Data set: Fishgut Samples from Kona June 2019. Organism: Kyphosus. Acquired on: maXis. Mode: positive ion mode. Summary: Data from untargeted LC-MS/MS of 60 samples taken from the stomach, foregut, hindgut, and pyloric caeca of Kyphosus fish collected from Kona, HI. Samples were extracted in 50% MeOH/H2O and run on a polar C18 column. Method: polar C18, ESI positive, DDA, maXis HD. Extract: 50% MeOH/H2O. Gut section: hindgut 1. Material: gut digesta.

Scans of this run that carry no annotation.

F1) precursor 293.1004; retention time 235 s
293.1011	101
242.1541	32
232.0976	224
200.0711	145
191.0898	155
190.0868	999
185.0464	81
175.0627	158
174.0542	40
173.0830	105
172.0770	63
156.0773	71
145.1009	35
110.0720	176
84.0821	38

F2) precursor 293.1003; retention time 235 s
293.0984	30
233.0988	34
232.0980	205
200.0704	132
191.0898	153
190.0867	999
185.0472	54
175.0630	184
174.0549	46
173.0837	137
172.0758	73
158.0596	31
110.0713	61

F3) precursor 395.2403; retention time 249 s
395.2409	999
393.2243	101
377.2303	18
365.2296	19
350.1915	15
297.1327	20
283.1289	17
273.1305	21
272.1296	260
251.0877	19
212.1064	21
209.0827	22
200.1048	15
198.0928	15
148.1150	50
131.0855	15
120.0818	25
83.0875	16

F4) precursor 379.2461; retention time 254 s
379.2452	999
377.2259	132
183.1091	27
133.1022	27
86.0969	27

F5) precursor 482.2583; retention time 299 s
400.2863	170
384.2832	92
383.2766	336
382.2738	999
340.2294	48
326.2136	83
314.2098	58
313.2045	87
301.1980	57
300.1950	168
299.1866	76
298.1812	65
286.1819	58
285.1698	55
284.1652	46
274.1795	102
273.1690	258
272.1651	603
271.1550	86
270.1511	62
260.1631	116
259.1516	177
258.1490	690
248.1641	48
246.1507	50
245.1375	60
244.1329	170
232.1326	92
189.1622	46
180.1024	167
172.1132	113
158.0970	176
155.0825	52
145.0997	44
109.0995	76
81.0718	49

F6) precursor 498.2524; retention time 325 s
498.2525	188
437.3256	140
419.3159	69
416.2762	68
415.3199	81
414.3189	566
414.2637	54
413.3170	999
398.3332	68
397.3335	380
380.3038	47
369.2977	80
368.2952	160
338.2855	48
275.1723	56
261.1583	90
243.1386	62
211.1490	42
209.1303	53
199.1471	56
198.1297	57
197.1336	88
184.0744	89
173.1313	66
159.1182	46
157.0999	73
145.1029	101
143.0851	58
133.1014	48
132.0816	54
131.0865	51
118.0872	53
114.1026	112
109.1016	42
101.0590	85
100.0764	168

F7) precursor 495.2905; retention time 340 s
493.2812	55
492.2817	47
416.2801	39
415.3267	83
414.3199	314
414.2588	35
413.3173	999
399.3300	38
398.2682	104
386.2691	32
380.2590	148
369.2973	77
368.2951	129
352.3017	40
289.1878	53
284.2379	37
275.1758	61
263.1786	70
261.1594	66
253.1947	32
209.1297	49
198.1285	50
184.0739	140
166.0638	32
125.0010	55
109.1023	44
107.0862	31

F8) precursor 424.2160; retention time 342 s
344.2537	34
343.2467	191
342.2425	999
287.1873	31
286.1797	87
285.2469	41
274.1783	66
260.1651	44
258.1488	71
244.1314	35
234.1442	32
232.1351	111
231.1244	208
230.1178	134
225.1622	31
218.1186	53
216.1016	69
211.1467	34
204.1020	63
202.0877	66
192.1003	164
191.0903	85
190.0860	342
188.0711	85
186.1295	36
178.0844	33
176.0706	51
166.0886	32
164.0716	43
152.0724	86
144.0810	93
138.0543	272
137.1313	38
129.0708	32
119.0855	35
111.0639	38

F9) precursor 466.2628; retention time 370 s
386.2954	45
385.2933	351
384.2904	999
328.2298	34
316.2275	44
302.2122	44
300.1992	48
288.1954	35
275.1862	36
274.1809	77
273.1711	126
272.1643	109
260.1629	82
258.1503	48
248.1642	32
246.1491	78
244.1333	64
235.1527	33
234.1476	93
233.1396	61
232.1337	274
218.1173	33
214.1238	35
208.1340	35
206.1179	46
194.1190	81
181.1044	49
180.1020	360
135.1173	31
132.0807	33
121.1001	37
104.1069	35
101.0604	40

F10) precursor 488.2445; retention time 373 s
486.3408	139
469.3052	47
407.2742	198
406.2701	999
404.2603	61
384.2888	187
301.2627	67
300.2624	222
232.1341	50
180.1026	65
164.9198	320
142.9394	52

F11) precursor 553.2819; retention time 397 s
553.2812	999
551.4125	114
550.4115	465
525.2585	30
524.2438	28
509.3075	31
494.2670	48
479.2553	29
466.2320	34
465.2315	45
422.2437	31
381.1508	34
367.1330	29
311.2587	31
281.0992	34
237.2221	56
100.1108	34

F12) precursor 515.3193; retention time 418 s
515.3200	999
432.2880	16
423.1841	15
340.2825	24
328.2954	38
327.2891	110
173.0207	17
155.0100	20

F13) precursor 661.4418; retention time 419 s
661.4434	999
659.4230	26
644.4252	17
643.4286	17
337.2729	80
155.0110	22

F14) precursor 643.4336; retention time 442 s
643.4340	999
641.4133	112
627.1978	29
626.4290	31
625.4196	112
529.2534	58
437.2025	60
314.2769	38
198.9750	46
184.0754	35

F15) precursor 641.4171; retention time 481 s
641.4179	999
639.4050	20
623.4034	14
594.1707	10
549.3553	8

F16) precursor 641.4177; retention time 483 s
641.4173	999
639.4151	14
624.4078	12
623.4005	18

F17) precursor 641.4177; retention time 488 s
641.4183	999
639.4023	48
639.2825	121
625.5024	53
623.4005	44
579.2594	33
567.2606	30
373.2057	48
312.2444	32
311.2337	32
293.2281	54
269.2253	100
267.2071	33
237.1636	48
227.1812	31
225.1690	31
215.1794	35
185.1307	40
173.1293	45
171.1162	42
163.1465	44
157.1051	32
145.1010	31
143.0851	46
133.1015	46
131.0851	58
121.1013	34
105.0693	38

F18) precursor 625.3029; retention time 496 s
625.3040	213
623.0324	233
622.0290	999
565.2837	46
558.0168	52
553.2802	32
552.2733	77
540.0067	109
477.9897	47
475.9938	31

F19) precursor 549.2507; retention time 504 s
549.2506	999
547.5020	41
547.2324	47
546.4971	47
531.2354	50
524.2637	38
523.2722	181
522.2581	87
521.2526	295
506.2720	49
493.2620	66
479.2428	39

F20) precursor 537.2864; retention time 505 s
537.2858	999
535.2686	74
523.2669	26
522.2596	75
511.2888	25
510.2966	124
509.2939	360
508.2473	25
493.2290	12
465.2984	12
449.2359	33
447.2248	12
438.2760	22
437.2773	61
436.2708	12
435.2575	17
423.2415	12
422.2514	26
421.2400	16
407.2235	12
299.3087	20
282.2816	75
195.0051	16
193.0840	13
184.0733	21
104.1074	21

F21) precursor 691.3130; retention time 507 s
691.3138	999
185.0768	45
184.0742	579

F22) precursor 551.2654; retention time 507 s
551.2656	999
549.2479	200
548.2226	31
533.2559	65
525.2792	37
524.2737	93
523.2733	212
522.2574	30
521.2581	60
496.2804	30
495.2724	33
369.3369	36

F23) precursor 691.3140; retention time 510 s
691.3127	318
185.0776	73
184.0737	999

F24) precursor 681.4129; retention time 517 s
681.4134	999
678.4380	15
664.4012	19
663.4023	46
623.3857	12
622.3914	53
621.3890	87
605.3892	10
604.3813	44
603.3830	94
590.3540	17
589.3470	35
582.2589	10
581.2355	21
529.3282	31
528.3138	46
527.3111	127
511.3224	11
510.3089	10
509.3060	34
508.2947	10
467.2908	39
450.2871	22
449.2793	25
433.2549	10
375.2299	10
186.0822	14
185.0766	33
184.0731	269
124.9984	13
109.1023	10
86.0977	16

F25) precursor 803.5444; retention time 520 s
783.6438	51
782.6562	59
749.5084	36
748.5664	60
745.5176	48
625.5150	35
624.5740	64
621.5988	127
620.5952	198
605.6084	35
604.6002	87
603.5917	131
602.5854	375
591.5938	41
590.5847	103
415.2710	38
414.2697	191
413.2662	488
356.3509	65
354.2498	44
353.2444	177
338.3467	53
282.2799	101
271.2410	32
265.2728	254
264.2697	999
253.2731	38
252.2682	175
236.2377	95
185.0760	35
184.0739	586
168.0796	31
146.9809	62

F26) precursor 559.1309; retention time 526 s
559.1316	999
557.3868	30
557.2906	32
487.4393	47
486.4326	87
465.2368	56
357.0722	34
225.0465	46
223.0651	33
133.0895	33
123.1173	79

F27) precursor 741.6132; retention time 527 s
741.6158	999
739.5555	37
682.4790	33
439.3902	126
381.3206	196
380.3166	460
265.2512	33
185.0781	65
184.0737	979
146.9842	35
116.0705	60
86.0973	33

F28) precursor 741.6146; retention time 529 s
741.6161	962
682.4958	42
681.4736	33
439.3914	62
381.3200	90
380.3150	472
185.0767	67
184.0735	999
146.9820	37
124.9995	30
116.0699	74

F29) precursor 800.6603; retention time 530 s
783.6535	46
782.6538	108
622.5989	40
621.6016	61
620.5977	225
605.6113	59
604.6022	98
603.5939	117
602.5876	370
591.5956	55
590.5895	106
356.3496	40
283.0206	37
282.2802	87
266.2756	31
265.2726	178
264.2691	950
252.2696	189
247.2427	32
236.2361	65
196.0729	69
185.0760	95
184.0740	999
168.0770	33

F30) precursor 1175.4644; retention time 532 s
591.2521	67
590.2476	343
589.2438	999
588.2322	377
587.2295	919

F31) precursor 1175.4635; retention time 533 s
591.2518	82
590.2482	328
589.2439	885
588.2316	384
587.2299	999

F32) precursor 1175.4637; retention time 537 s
591.2543	63
590.2462	181
589.2437	624
588.2327	377
587.2303	999
535.2723	60

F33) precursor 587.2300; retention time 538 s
587.2292	999
546.2563	24
545.2548	102
544.2413	59
543.2377	116
541.2224	11
531.2355	10
530.2249	32
529.2239	80
528.2133	52
527.2064	135
515.2351	12
514.2296	41
513.2273	105
512.2180	68
511.2147	148
502.2366	31
501.2289	35
500.2210	23
499.2139	24
498.1981	11
497.1888	10
496.1831	17
489.2245	17
488.2100	16
487.2125	34
486.2397	42
485.2297	94
484.2235	102
483.2192	130
482.2112	44
481.2016	17
458.2465	9
457.2338	23
456.2281	23
455.2212	45

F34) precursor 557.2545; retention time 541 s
557.2521	999
541.2624	141
539.2419	165
515.2848	65
486.4327	61
226.9533	52

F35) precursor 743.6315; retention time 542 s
743.6301	999
741.6182	77
740.5601	45
682.4183	37
681.4808	51
440.3936	37
439.3921	127
413.3198	69
381.3207	116
380.3188	432
265.2523	49
196.0742	36
185.0778	67
184.0732	968
116.0693	112

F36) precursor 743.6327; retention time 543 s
743.6296	999
741.6141	61
741.5615	45
740.5628	44
683.4321	34
681.4088	34
535.5099	34
440.3944	42
439.3858	89
413.3151	33
381.3172	76
380.3153	439
185.0777	62
184.0738	840
146.9841	29
116.0701	48
97.1030	36

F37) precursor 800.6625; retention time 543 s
797.6502	33
783.6474	42
782.6469	93
621.5964	164
620.5982	242
604.5973	53
603.5930	145
602.5875	300
591.5974	34
590.5839	77
407.3152	54
356.3536	50
283.2844	40
282.2781	60
266.2827	42
265.2729	210
264.2690	711
253.2741	33
252.2695	190
247.2456	36
237.2435	46
236.2385	79
196.0744	139
185.0780	93
184.0738	999

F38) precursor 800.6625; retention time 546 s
797.6157	42
782.6489	94
621.6041	95
620.5972	154
604.5924	64
603.5925	110
602.5875	253
591.5917	32
590.5923	47
407.3171	37
356.3527	47
282.2794	94
265.2718	126
264.2694	731
252.2693	111
236.2379	122
196.0734	102
185.0779	98
184.0736	999

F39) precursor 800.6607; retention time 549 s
783.6591	49
782.6493	85
621.6017	64
620.5977	138
604.5982	50
603.5919	120
602.5849	204
590.5849	79
407.3150	33
282.2802	82
265.2713	83
264.2689	559
252.2702	93
236.2368	63
224.2365	30
196.0738	78
185.0751	86
184.0731	999

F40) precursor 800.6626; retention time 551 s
783.6542	30
782.6559	96
621.6053	53
620.5959	134
605.5967	32
604.5997	46
603.5877	113
602.5838	209
591.5898	32
590.5953	38
356.3508	36
282.2805	44
265.2722	125
264.2702	459
254.2468	38
252.2677	96
236.2369	93
196.0730	79
185.0770	110
184.0738	999
168.0789	36
